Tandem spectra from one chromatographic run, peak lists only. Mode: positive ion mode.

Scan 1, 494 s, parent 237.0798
idx,m/z,Rel. Int.
1,219.1966,100
2,104.0843,12
3,179.1233,8
4,123.1584,8
5,163.1375,7
6,209.1764,6
7,135.1131,6
8,95.1190,6
9,191.1836,5
10,149.1826,5
11,127.1025,3
12,165.0552,3
13,220.2694,3
14,181.1742,3

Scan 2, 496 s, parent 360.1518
idx,m/z,Rel. Int.
1,343.2692,100
2,311.1689,61
3,325.2290,14
4,328.0552,12
5,287.1223,10
6,303.2521,7
7,150.1069,6
8,297.2856,6
9,283.1374,6
10,316.2065,6
11,315.3066,5
12,324.3808,5
13,250.1739,5
14,213.1129,5

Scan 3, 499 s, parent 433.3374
idx,m/z,Rel. Int.
1,205.1059,100
2,206.1120,96
3,163.1174,64
4,223.1388,60
5,373.3166,21
6,162.1111,19
7,133.1087,9
8,191.1124,9
9,204.0997,6
10,372.3105,6
11,192.0964,5
12,164.1013,4
13,163.0952,4
14,190.1062,4

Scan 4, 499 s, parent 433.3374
idx,m/z,Rel. Int.
1,223.0921,100
2,401.2832,59
3,415.3549,22
4,400.3643,22
5,373.2862,13
6,205.0883,13
7,206.0731,12
8,414.3236,10
9,372.3020,5
10,222.2484,3
11,133.0510,3
12,163.0998,2
13,166.0703,2
14,204.1145,2

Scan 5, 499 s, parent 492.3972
idx,m/z,Rel. Int.
1,433.2775,100
2,99.0444,68
3,148.0282,51
4,397.7716,49
5,366.9508,47
6,134.9472,41
7,197.9657,41
8,318.8176,39
9,184.9887,39
10,231.7487,36

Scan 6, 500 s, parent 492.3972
idx,m/z,Rel. Int.
1,475.2290,100
2,473.3582,75
3,474.3517,69
4,433.0960,61
5,447.1154,61
6,434.3449,52
7,431.9028,39
8,457.3617,28
9,483.3438,26
10,415.2207,25
11,362.0838,19
12,456.5510,19
13,429.0866,17
14,371.1921,14

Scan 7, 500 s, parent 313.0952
idx,m/z,Rel. Int.
1,281.2456,100
2,299.2103,34
3,295.2923,28
4,253.1606,15
5,225.1302,11
6,211.2554,8
7,271.2072,7
8,239.2157,7
9,209.0740,6
10,267.2768,6
11,181.1592,6
12,255.2644,5
13,123.1645,5
14,169.0908,5

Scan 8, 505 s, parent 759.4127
idx,m/z,Rel. Int.
1,401.2103,100
2,701.3593,45
3,402.2134,13
4,702.3640,12
5,245.0947,10
6,241.0633,7
7,371.1993,6
8,301.1573,3
9,645.2961,3
10,184.0738,2
11,345.1465,2
12,759.4078,2
13,315.1368,1
14,133.0868,1

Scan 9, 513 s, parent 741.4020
idx,m/z,Rel. Int.
1,522.3377,100
2,683.3492,92
3,219.1751,86
4,521.3350,51
5,220.1784,43
6,303.1666,27
7,170.0567,27
8,627.2858,26
9,523.3421,16
10,304.1703,9
11,369.1831,9
12,722.5017,9
13,309.2801,8
14,389.2278,5

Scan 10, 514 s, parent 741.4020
idx,m/z,Rel. Int.
1,683.3541,100
2,522.3180,40
3,521.3089,17
4,219.1193,15
5,523.3339,12
6,723.4575,10
7,220.1341,9
8,681.5205,5
9,303.1454,5
10,724.5084,4
11,722.4903,3
12,304.1738,3
13,656.1647,2
14,667.0731,2

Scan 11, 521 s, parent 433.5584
idx,m/z,Rel. Int.
1,133.0835,100
2,114.0666,5
3,91.0613,1
4,133.1057,1
5,133.1125,1

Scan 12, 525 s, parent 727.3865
idx,m/z,Rel. Int.
1,669.4174,100
2,709.2501,27
3,667.3125,25
4,702.0782,19
5,710.1514,19
6,650.0225,11
7,392.9360,10
8,365.3168,9
9,546.0233,7
10,465.3177,7
11,409.4980,6
12,670.2503,6
13,428.1978,6
14,617.3548,6

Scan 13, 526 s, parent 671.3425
idx,m/z,Rel. Int.
1,370.1872,100
2,614.2749,94
3,615.2772,89
4,369.1841,71
5,558.2122,58
6,671.3403,49
7,559.2146,44
8,371.1900,39
9,181.0267,27
10,313.1211,25
11,314.1248,25
12,557.2081,12
13,283.1104,11
14,613.2706,11

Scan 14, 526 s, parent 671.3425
idx,m/z,Rel. Int.
1,614.4102,100
2,615.2734,54
3,613.4310,12
4,671.3513,7
5,593.3300,7
6,370.2091,5
7,558.2427,5
8,639.3378,4
9,369.2390,4
10,575.4095,4
11,559.2315,3
12,653.3681,2
13,371.1851,2
14,621.3439,2

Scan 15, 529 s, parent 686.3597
idx,m/z,Rel. Int.
1,669.4774,100
2,668.5137,26
3,626.5453,22
4,625.7735,18
5,609.3389,15
6,641.2626,13
7,627.3860,13
8,647.9573,12
9,667.5970,12
10,496.3537,11
11,623.2024,10
12,651.3439,10
13,628.3557,9
14,459.0988,8

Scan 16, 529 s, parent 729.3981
idx,m/z,Rel. Int.
1,671.4070,100
2,670.4940,17
3,711.5198,8
4,669.4578,8
5,710.5644,2
6,267.1665,2
7,712.5349,2
8,672.1858,2
9,668.6702,2
10,429.1642,2
11,614.3481,2
12,647.3882,1
13,644.3422,1
14,685.3680,1

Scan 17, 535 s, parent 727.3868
idx,m/z,Rel. Int.
1,669.3774,100
2,709.2761,46
3,667.2839,30
4,691.6898,19
5,573.5339,17
6,668.3932,15
7,641.9572,13
8,643.0515,13
9,653.5257,11
10,637.3754,10
11,651.3959,10
12,371.1870,9
13,483.3883,9
14,701.7518,8

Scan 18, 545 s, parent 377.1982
idx,m/z,Rel. Int.
1,359.2583,100
2,223.1707,21
3,217.2474,20
4,195.2177,19
5,235.1981,15
6,341.3109,14
7,319.0557,13
8,237.2449,12
9,317.1269,10
10,273.3298,9
11,289.3047,8
12,335.2990,7
13,321.1827,7
14,137.1162,7

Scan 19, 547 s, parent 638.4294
idx,m/z,Rel. Int.
1,582.2902,100
2,354.1919,45
3,353.1888,36
4,581.2860,15
5,526.2283,13
6,582.2094,12
7,165.0317,6
8,525.2227,5
9,526.1619,3
10,241.0631,3
11,297.1253,3
12,298.1283,2
13,393.0883,1
14,184.0732,1

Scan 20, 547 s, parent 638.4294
idx,m/z,Rel. Int.
1,582.2857,100
2,581.3264,15
3,354.2023,5
4,353.1681,4
5,526.2150,4
6,525.1904,1

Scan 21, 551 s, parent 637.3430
idx,m/z,Rel. Int.
1,353.1893,100
2,637.3455,95
3,581.2863,91
4,525.2246,22
5,165.0318,14
6,297.1264,12
7,241.0636,7
8,525.1590,5
9,393.0885,4
10,229.0998,3
11,239.0842,2
12,469.1600,2
13,337.0255,1

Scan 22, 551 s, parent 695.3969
idx,m/z,Rel. Int.
1,637.3441,100
2,695.3954,40
3,581.2802,16
4,353.1877,7
5,458.2425,1
6,379.0052,1

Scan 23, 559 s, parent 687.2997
idx,m/z,Rel. Int.
1,631.2373,100
2,575.1746,94
3,387.1503,80
4,331.0871,35
5,198.9930,29
6,519.1118,19
7,687.2999,18
8,239.0475,4
9,245.0946,3
10,147.1174,3
11,275.0247,2
12,189.1649,1
13,189.0319,1

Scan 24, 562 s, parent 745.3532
idx,m/z,Rel. Int.
1,727.6352,100
2,728.5959,50
3,685.3307,33
4,726.9359,14
5,686.4177,14
6,687.3475,7
7,661.1852,7
8,660.4350,7
9,701.3434,7
10,683.4912,6
11,709.3676,6
12,615.5485,6
13,710.5182,5
14,706.8510,5

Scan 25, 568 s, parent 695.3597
idx,m/z,Rel. Int.
1,184.0741,100
2,637.3087,17
3,185.0777,15
4,457.1938,11
5,458.2027,2
6,125.0009,2
7,383.1647,2
8,291.0768,2
9,153.9733,2
10,92.8885,1
11,94.9546,1
12,593.5852,1
13,263.2281,1
14,134.0697,1

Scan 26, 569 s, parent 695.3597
idx,m/z,Rel. Int.
1,184.0100,100
2,677.2770,57
3,637.3577,27
4,635.2512,23
5,621.4413,13
6,457.2034,10
7,185.1407,10
8,651.3666,9
9,662.6003,8
10,365.2416,8
11,657.0392,8
12,665.4139,6
13,663.6362,6
14,565.4370,5

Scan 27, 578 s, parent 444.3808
idx,m/z,Rel. Int.
1,427.2801,100
2,384.1978,17
3,342.3847,16
4,385.1792,16
5,359.2779,12
6,257.2005,10
7,169.1032,9
8,285.2403,8
9,409.2834,7
10,193.9916,7
11,367.3536,6
12,357.1301,6
13,201.8513,6
14,433.8686,5

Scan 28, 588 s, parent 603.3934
idx,m/z,Rel. Int.
1,585.3805,100
2,545.3449,75
3,586.4228,55
4,543.2101,43
5,544.6112,37
6,431.3209,36
7,487.1277,34
8,526.3579,24
9,473.2185,19
10,518.9847,19
11,559.2231,14
12,547.4413,13
13,571.4308,11
14,485.2370,11

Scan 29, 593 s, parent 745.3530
idx,m/z,Rel. Int.
1,687.3358,100
2,727.6358,50
3,728.6147,41
4,726.9032,5
5,685.3675,3
6,503.3527,2
7,642.2258,2
8,313.2944,2
9,309.2216,2
10,684.6166,2
11,640.9196,2
12,357.3382,1
13,709.5351,1
14,706.7255,1

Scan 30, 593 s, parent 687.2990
idx,m/z,Rel. Int.
1,631.2382,100
2,575.1755,96
3,387.1508,89
4,331.0876,39
5,198.9932,36
6,632.2424,22
7,519.1129,21
8,576.1788,18
9,687.3014,18
10,388.1541,11
11,239.0481,4
12,332.0911,4
13,147.1177,3
14,275.0249,3

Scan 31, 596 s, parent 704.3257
idx,m/z,Rel. Int.
1,695.3476,100
2,687.3569,89
3,696.1317,24
4,686.6168,13
5,569.2065,6
6,648.4313,4
7,561.2412,3
8,673.6021,3
9,355.8954,3
10,251.8305,2
11,385.3275,2
12,651.4305,2
13,341.4062,2
14,377.7440,2

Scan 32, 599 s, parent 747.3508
idx,m/z,Rel. Int.
1,689.4132,100
2,688.4022,41
3,729.5704,30
4,739.2941,23
5,687.3711,23
6,730.6665,17
7,703.3237,5
8,617.5132,5
9,547.3261,5
10,728.5640,4
11,661.9150,4
12,562.2665,4
13,471.8662,4
14,377.8363,3

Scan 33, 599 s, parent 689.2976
idx,m/z,Rel. Int.
1,633.2354,100
2,577.1721,87
3,389.1474,69
4,333.0843,29
5,632.2405,28
6,576.1779,26
7,200.9897,25
8,388.1535,19
9,689.2986,19
10,521.1095,17
11,387.1504,14
12,198.9927,11
13,331.0870,8
14,332.0905,7

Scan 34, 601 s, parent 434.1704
idx,m/z,Rel. Int.
1,385.1003,100
2,417.0103,41
3,237.0670,25
4,415.2685,2

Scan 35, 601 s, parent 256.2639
idx,m/z,Rel. Int.
1,239.1998,100
2,221.1957,85
3,203.1691,43
4,238.2410,26
5,179.1819,6
6,97.1041,5
7,137.1729,5
8,169.1608,4
9,123.1607,4
10,143.1302,3
11,196.1115,3
12,157.1557,3
13,155.1762,3
14,139.0916,3

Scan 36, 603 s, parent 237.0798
idx,m/z,Rel. Int.
1,219.1121,100
2,179.0850,22
3,177.1508,17
4,104.1270,16
5,191.1963,16
6,195.1052,10
7,201.1813,8
8,209.2088,7
9,138.1746,5
10,194.1580,5
11,105.0224,5
12,181.1131,4
13,119.1195,4
14,220.0572,4

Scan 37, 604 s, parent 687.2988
idx,m/z,Rel. Int.
1,631.2372,100
2,575.1744,79
3,387.1503,65
4,687.2991,23
5,331.0869,23
6,198.9929,19
7,519.1121,16
8,239.0474,2
9,275.0247,2
10,147.1177,2
11,213.0091,1
12,245.0946,1

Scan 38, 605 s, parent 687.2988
idx,m/z,Rel. Int.
1,631.2925,100
2,669.4499,5
3,575.2057,4
4,387.1574,3
5,632.1259,3
6,627.3198,2
7,670.5660,2
8,629.3426,1

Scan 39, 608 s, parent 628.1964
idx,m/z,Rel. Int.
1,611.4607,100
2,610.5107,35
3,371.1579,23
4,415.1581,22
5,570.1951,17
6,543.1282,17
7,593.1815,13
8,568.3788,13
9,496.3297,10
10,592.3039,10
11,223.0493,10
12,565.2993,10
13,567.6509,10
14,323.2843,9

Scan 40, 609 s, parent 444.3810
idx,m/z,Rel. Int.
1,427.2579,100
2,426.1656,42
3,384.3206,26
4,325.2687,23
5,409.2828,21
6,324.3097,21
7,359.0798,16
8,402.0385,10
9,403.3202,9
10,356.1715,9
11,257.3230,8
12,368.9477,8
13,341.1144,8
14,385.1023,8

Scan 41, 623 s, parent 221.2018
idx,m/z,Rel. Int.
1,203.1584,100
2,161.1910,30
3,204.1621,30
4,175.1993,29
5,179.0970,23
6,133.1486,20
7,177.2294,16
8,163.1746,14
9,151.1934,9
10,121.1486,8
11,188.9728,7
12,125.0617,6
13,162.1207,5
14,111.1082,5

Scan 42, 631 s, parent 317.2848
idx,m/z,Rel. Int.
1,299.2773,100
2,135.1448,22
3,177.1339,16
4,163.2056,15
5,121.0991,12
6,261.2848,10
7,300.1520,10
8,257.0960,9
9,289.2966,9
10,173.1392,8
11,221.2484,8
12,275.2534,7
13,203.2097,7
14,159.1771,7

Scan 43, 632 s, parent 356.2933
idx,m/z,Rel. Int.
1,356.2986,100
2,339.2913,4
3,338.2992,4
4,296.0299,3
5,297.2641,2
6,321.3214,1
7,284.3387,1
8,225.2179,1
9,298.1308,1
10,320.3240,1
11,267.1528,1
12,313.3508,1
13,311.2108,1
14,293.2353,1

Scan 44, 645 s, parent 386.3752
idx,m/z,Rel. Int.
1,369.2726,100
2,368.2563,53
3,326.7605,30
4,331.2293,29
5,351.3197,22
6,255.1429,21
7,328.0702,16
8,323.3112,14
9,350.3025,13
10,340.2768,11
11,254.2579,10
12,301.0948,10
13,329.0582,9
14,382.3034,8

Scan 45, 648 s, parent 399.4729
idx,m/z,Rel. Int.
1,299.1254,100
2,311.2780,92
3,381.2279,29
4,199.0546,15
5,376.3815,11
6,255.2434,10
7,353.3539,8
8,267.1658,7
9,382.2711,6
10,339.2892,6
11,343.2767,5
12,269.1158,5
13,296.3221,4
14,363.2616,4

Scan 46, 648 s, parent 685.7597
idx,m/z,Rel. Int.
1,685.7609,100
2,366.2691,83
3,367.2723,5
4,354.2696,2
5,336.2591,1
6,357.4407,1
7,376.4562,1

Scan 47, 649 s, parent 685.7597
idx,m/z,Rel. Int.
1,366.2926,100
2,367.2912,9
3,667.6467,6
4,653.8269,3
5,336.2762,3

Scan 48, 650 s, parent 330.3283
idx,m/z,Rel. Int.
1,313.3065,100
2,312.3240,85
3,268.3083,1
4,288.1724,1

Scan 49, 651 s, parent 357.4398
idx,m/z,Rel. Int.
1,357.4404,100
2,356.4345,12
3,357.1483,6
4,356.2941,2
5,357.3052,1
6,356.3519,1

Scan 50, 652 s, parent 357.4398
idx,m/z,Rel. Int.
1,339.1709,100
2,311.2786,67
3,283.1927,34
4,269.2207,31
5,225.1782,28
6,301.2275,27
7,325.3162,26
8,297.3408,25
9,321.3328,24
10,255.0556,20
11,209.2235,20
12,340.4195,19
13,169.1208,19
14,197.1890,18

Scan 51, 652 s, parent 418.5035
idx,m/z,Rel. Int.
1,376.4570,100
2,377.4605,24
3,357.4397,13
4,98.9755,4
5,375.4473,3
6,411.0840,1

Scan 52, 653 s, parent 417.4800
idx,m/z,Rel. Int.
1,376.4570,100
2,357.4405,99
3,417.4834,72
4,375.4502,25
5,174.1493,5
6,377.4594,3
7,358.3353,2
8,283.2637,2
9,358.3564,2
10,358.2940,2
11,358.3766,2
12,356.4337,2
13,358.3163,2
14,358.2529,2

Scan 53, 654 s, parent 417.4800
idx,m/z,Rel. Int.
1,376.4499,100
2,359.3863,50
3,399.3189,24
4,375.3838,19
5,400.2686,9
6,329.1197,6
7,381.3696,4
8,283.2932,4
9,361.2249,3
10,255.1518,3
11,285.1941,3
12,123.1395,2
13,360.3612,2
14,313.3817,2

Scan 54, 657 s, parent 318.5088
idx,m/z,Rel. Int.
1,111.1454,100

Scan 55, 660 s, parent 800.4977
idx,m/z,Rel. Int.
1,744.5382,100
2,740.7001,55
3,715.2725,26
4,782.4908,22
5,481.1387,17
6,582.5076,14
7,741.6047,14
8,742.6735,13
9,783.6201,11
10,665.1270,9
11,743.4068,8
12,524.2007,8
13,767.3794,7
14,723.4368,7

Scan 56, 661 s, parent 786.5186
idx,m/z,Rel. Int.
1,768.7379,100
2,701.2623,85
3,728.5323,77
4,704.9743,72
5,769.6365,63
6,730.4568,52
7,727.4653,41
8,468.2737,40
9,726.6746,40
10,767.6216,35
11,709.6273,34
12,704.2147,27
13,636.5784,25
14,702.0693,23

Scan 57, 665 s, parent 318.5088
idx,m/z,Rel. Int.
1,301.1031,100
2,260.3285,40
3,230.1875,34
4,157.1592,29
5,274.2047,27
6,96.1186,27
7,173.1736,22
8,123.1022,19
9,137.0365,17
10,208.2043,16
11,262.2859,14

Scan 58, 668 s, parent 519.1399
idx,m/z,Rel. Int.
1,281.0515,100
2,107.0490,67
3,179.1063,59
4,234.0515,59
5,459.1425,53
6,299.0627,51
7,149.0448,44
8,415.0324,31
9,326.9655,25
10,255.1227,19
11,344.9822,17
12,286.0593,15
13,163.0773,15
14,304.3354,15

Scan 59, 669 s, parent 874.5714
idx,m/z,Rel. Int.
1,800.6719,100
2,770.6257,77
3,524.3337,76
4,857.6605,71
5,503.2303,36
6,856.6266,36
7,789.4454,35
8,552.4649,32
9,800.0024,30
10,630.4303,23
11,801.6637,20
12,815.9011,20
13,744.6077,17
14,219.1370,16

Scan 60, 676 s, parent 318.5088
idx,m/z,Rel. Int.
1,111.1233,100
2,95.1269,87
3,301.1744,59
4,157.0696,46
5,159.1604,28
6,99.1233,25
7,316.3171,23
8,203.1793,15
9,243.2667,14
10,259.1929,13
11,198.1954,12
12,300.0210,10
13,134.1152,10
14,299.1006,10

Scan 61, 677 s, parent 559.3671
idx,m/z,Rel. Int.
1,559.3674,100
2,541.3315,77
3,542.4044,47
4,499.4365,20
5,503.3245,18
6,500.8610,13
7,501.4962,12
8,371.2549,8
9,523.3369,8
10,471.5764,7
11,313.0673,7
12,429.4084,6
13,485.2461,6
14,443.4582,6

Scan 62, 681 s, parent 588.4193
idx,m/z,Rel. Int.
1,571.4686,100
2,570.3831,73
3,503.1149,60
4,553.2024,39
5,529.1910,39
6,530.2081,38
7,528.1990,37
8,569.2727,28
9,552.3365,24
10,531.2186,24
11,504.1356,22
12,501.3516,21
13,305.0354,16
14,545.2797,15

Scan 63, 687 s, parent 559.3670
idx,m/z,Rel. Int.
1,503.2438,100
2,541.4036,15
3,542.4647,10
4,499.2443,6
5,540.7922,5
6,485.2870,4
7,501.3242,3
8,504.3124,3
9,515.2891,3
10,471.2461,2
11,524.3621,2
12,523.2460,2
13,550.3250,2
14,429.2893,2

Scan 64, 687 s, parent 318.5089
idx,m/z,Rel. Int.
1,301.1512,100
2,300.1788,73
3,157.0731,66
4,169.0808,58
5,191.2046,48
6,208.7965,29
7,99.1032,26
8,267.2552,25
9,92.1258,24
10,275.3157,22
11,101.0551,21
12,243.1041,21
13,289.7417,19
14,257.1673,17

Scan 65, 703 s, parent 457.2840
idx,m/z,Rel. Int.
1,397.2431,100
2,323.2258,35
3,439.3549,5
4,401.2003,4
5,383.2129,2
6,379.2370,1
7,323.8498,1
8,325.2397,1
9,341.2871,1

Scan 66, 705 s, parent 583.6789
idx,m/z,Rel. Int.
1,525.4744,100
2,523.2169,75
3,219.2331,71
4,566.4036,69
5,565.2179,67
6,499.1755,42
7,547.2916,37
8,495.3310,31
9,524.4490,29
10,325.0314,27
11,493.5314,26
12,455.3102,24
13,553.3419,22
14,548.2157,22

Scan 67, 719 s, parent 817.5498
idx,m/z,Rel. Int.
1,632.2538,100
2,576.2311,60
3,688.2959,25
4,219.1378,7
5,800.5746,3
6,799.4726,1
7,817.5501,1
8,217.0921,1
9,670.5473,1

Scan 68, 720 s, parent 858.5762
idx,m/z,Rel. Int.
1,781.6879,100
2,840.5924,74
3,661.6038,59
4,721.6922,54
5,798.4277,44
6,802.5031,44
7,773.6495,41
8,772.9777,39
9,819.5970,36
10,841.6066,35
11,800.4728,33
12,814.4778,30
13,822.5207,28
14,797.7573,27

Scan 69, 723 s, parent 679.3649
idx,m/z,Rel. Int.
1,662.4379,100
2,619.1521,28
3,588.1396,23
4,643.1937,20
5,661.4747,20
6,621.5854,18
7,594.3909,13
8,549.4794,12
9,624.4152,12
10,620.8270,11
11,647.4354,11
12,663.0884,9
13,565.1174,7
14,407.2489,7

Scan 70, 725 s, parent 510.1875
idx,m/z,Rel. Int.
1,237.0801,100
2,239.0767,79
3,238.0808,38
4,510.1906,9
5,454.1273,7
6,223.0527,6
7,313.0961,4
8,224.0559,4
9,280.1158,2
10,506.5249,1
11,176.1629,1

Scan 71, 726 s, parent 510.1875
idx,m/z,Rel. Int.
1,461.1524,100
2,239.0632,12
3,237.0801,11
4,238.0673,5
5,460.3197,5
6,454.1509,4
7,313.1201,2
8,311.1009,1
9,459.2175,1

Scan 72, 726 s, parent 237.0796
idx,m/z,Rel. Int.
1,219.1700,100
2,104.0917,30
3,179.1640,21
4,220.1523,16
5,177.1722,13
6,195.0795,9
7,123.1256,8
8,191.1551,8
9,218.2487,8
10,160.2054,5
11,138.0698,5
12,173.2023,5
13,175.2140,5
14,201.2191,4

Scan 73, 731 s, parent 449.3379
idx,m/z,Rel. Int.
1,116.1233,100
2,169.0260,30
3,123.1165,29
4,322.9727,22
5,111.1172,21
6,276.9415,19

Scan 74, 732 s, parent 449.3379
idx,m/z,Rel. Int.
1,431.3158,100
2,389.0808,32
3,432.1296,19
4,391.1353,17
5,413.1662,16
6,291.2585,10
7,290.1850,10
8,405.0702,10
9,141.1183,9
10,142.1452,8
11,361.3164,8
12,440.6772,8
13,393.1880,8
14,289.1490,6

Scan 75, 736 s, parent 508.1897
idx,m/z,Rel. Int.
1,459.0823,100
2,237.0717,30
3,508.1878,26
4,490.3596,9
5,491.4557,6
6,448.1962,4
7,311.1431,3
8,450.1563,3
9,423.0808,3
10,472.1525,3
11,445.2861,2
12,489.3514,2
13,449.1321,1
14,418.3021,1

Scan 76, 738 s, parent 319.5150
idx,m/z,Rel. Int.
1,301.2936,100
2,95.0991,13
3,109.1338,12
4,81.0950,8
5,137.1163,8
6,121.0790,7
7,221.2754,7
8,135.1348,7
9,263.2091,7
10,235.2375,6
11,249.2625,6
12,165.1855,5
13,149.1546,5
14,193.1974,4

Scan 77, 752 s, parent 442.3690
idx,m/z,Rel. Int.
1,424.3430,100
2,425.1822,88
3,357.1439,54
4,383.1735,45
5,382.2418,44
6,384.1716,30
7,313.2033,17
8,384.9373,17
9,369.1455,16
10,399.3652,15
11,433.4318,13
12,358.0727,12
13,355.1988,12
14,381.0993,11

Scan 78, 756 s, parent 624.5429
idx,m/z,Rel. Int.
1,467.3270,100
2,327.1598,52
3,607.4786,22
4,273.1826,7
5,177.0457,6
6,221.1351,5
7,133.0274,5
8,283.1810,4
9,606.6567,4
10,309.2434,3
11,265.1198,2
12,141.1712,2
13,423.2710,2
14,239.1273,2

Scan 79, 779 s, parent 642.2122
idx,m/z,Rel. Int.
1,355.0710,100
2,237.0798,32
3,281.0511,18
4,285.0092,18
5,223.0641,14
6,341.0197,13
7,299.0598,12
8,359.0254,9
9,266.9999,9
10,513.3790,8
11,536.3780,7
12,465.2535,7
13,566.2424,7
14,520.3727,6

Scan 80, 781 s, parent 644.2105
idx,m/z,Rel. Int.
1,595.0345,100
2,373.0714,25
3,447.0915,16
4,609.2037,16
5,371.0486,12
6,372.1470,11
7,627.5506,10
8,357.0296,10
9,223.0364,8
10,225.0432,6
11,445.0659,6
12,626.7278,5
13,355.0920,5
14,446.1721,5

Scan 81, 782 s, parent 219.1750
idx,m/z,Rel. Int.
1,219.1787,100
2,201.1741,21
3,177.1718,9
4,158.9852,9
5,191.1198,8
6,203.1779,7
7,163.1145,7
8,173.2206,6
9,161.1124,5
10,178.1093,3
11,160.0485,3
12,109.1106,3
13,120.9697,2
14,176.1545,2

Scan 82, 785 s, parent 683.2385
idx,m/z,Rel. Int.
1,665.3672,100
2,627.4535,92
3,623.2734,79
4,625.2911,76
5,674.2775,64
6,639.2997,63
7,598.8605,52
8,553.3079,46
9,601.3146,40
10,647.5192,32
11,594.8618,32
12,595.6079,29
13,664.1152,27
14,369.2679,25

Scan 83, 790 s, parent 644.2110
idx,m/z,Rel. Int.
1,627.4591,100
2,595.1055,87
3,559.0807,27
4,626.6400,27
5,609.2978,24
6,373.1709,23
7,625.7765,19
8,586.2789,18
9,583.9766,14
10,371.0070,12
11,459.3087,10
12,447.1745,9
13,225.1194,9
14,357.0799,8

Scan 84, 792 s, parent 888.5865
idx,m/z,Rel. Int.
1,800.4294,100
2,870.4790,50
3,828.3605,44
4,803.1946,38
5,803.9466,30
6,871.3769,26
7,857.6686,25
8,852.0928,25
9,829.1526,24
10,758.4520,22
11,830.2485,22
12,811.5924,22
13,825.3766,18
14,831.2177,18

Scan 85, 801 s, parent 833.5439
idx,m/z,Rel. Int.
1,298.9938,100
2,689.4075,92
3,327.2907,72
4,283.2282,59
5,280.9741,56
6,535.4739,40
7,625.2689,29
8,581.2065,24
9,489.1578,23
10,533.2193,19
11,265.1483,17
12,507.1686,15
13,551.2336,15
14,591.4309,14

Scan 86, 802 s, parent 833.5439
idx,m/z,Rel. Int.
1,298.9731,100
2,489.2023,98
3,689.5139,83
4,815.4768,76
5,533.2585,52
6,816.6968,50
7,327.3559,37
8,773.4294,37
9,607.3015,34
10,591.3819,32
11,563.3513,29
12,625.3514,28
13,581.2963,23
14,401.1964,21

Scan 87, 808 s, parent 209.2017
idx,m/z,Rel. Int.
1,191.1316,100
2,149.0605,48
3,182.2075,41
4,167.1072,35
5,139.1022,15
6,153.1914,9
7,181.1567,9
8,151.1588,9
9,124.1220,7
10,135.1813,6
11,113.1303,5
12,166.1557,4
13,121.1067,4
14,206.1846,3

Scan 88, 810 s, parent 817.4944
idx,m/z,Rel. Int.
1,282.9205,100
2,535.4560,30
3,557.4451,27
4,575.5036,5
5,799.4686,3
6,264.9390,3
7,547.2526,2
8,609.3810,1
9,203.0162,1
10,800.6321,1

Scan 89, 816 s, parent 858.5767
idx,m/z,Rel. Int.
1,773.3461,100
2,781.5365,90
3,840.4954,74
4,841.3583,57
5,721.6757,54
6,521.1818,39
7,822.5617,38
8,798.5047,37
9,728.4249,36
10,799.4872,32
11,802.4803,25
12,753.6405,23
13,588.2999,22
14,730.0889,21

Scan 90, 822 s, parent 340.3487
idx,m/z,Rel. Int.
1,323.3456,100
2,322.3588,59
3,305.3506,48
4,304.3293,32
5,227.1691,4
6,255.2729,4
7,256.2646,3
8,178.1926,3
9,213.2371,3
10,269.2854,3
11,270.3371,3
12,283.2959,3
13,321.3717,3
14,199.2314,3

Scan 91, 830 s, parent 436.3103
idx,m/z,Rel. Int.
1,376.2899,100
2,436.3115,85
3,394.3004,19
4,98.9755,4

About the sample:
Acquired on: LTQ Velos ETD
Preparation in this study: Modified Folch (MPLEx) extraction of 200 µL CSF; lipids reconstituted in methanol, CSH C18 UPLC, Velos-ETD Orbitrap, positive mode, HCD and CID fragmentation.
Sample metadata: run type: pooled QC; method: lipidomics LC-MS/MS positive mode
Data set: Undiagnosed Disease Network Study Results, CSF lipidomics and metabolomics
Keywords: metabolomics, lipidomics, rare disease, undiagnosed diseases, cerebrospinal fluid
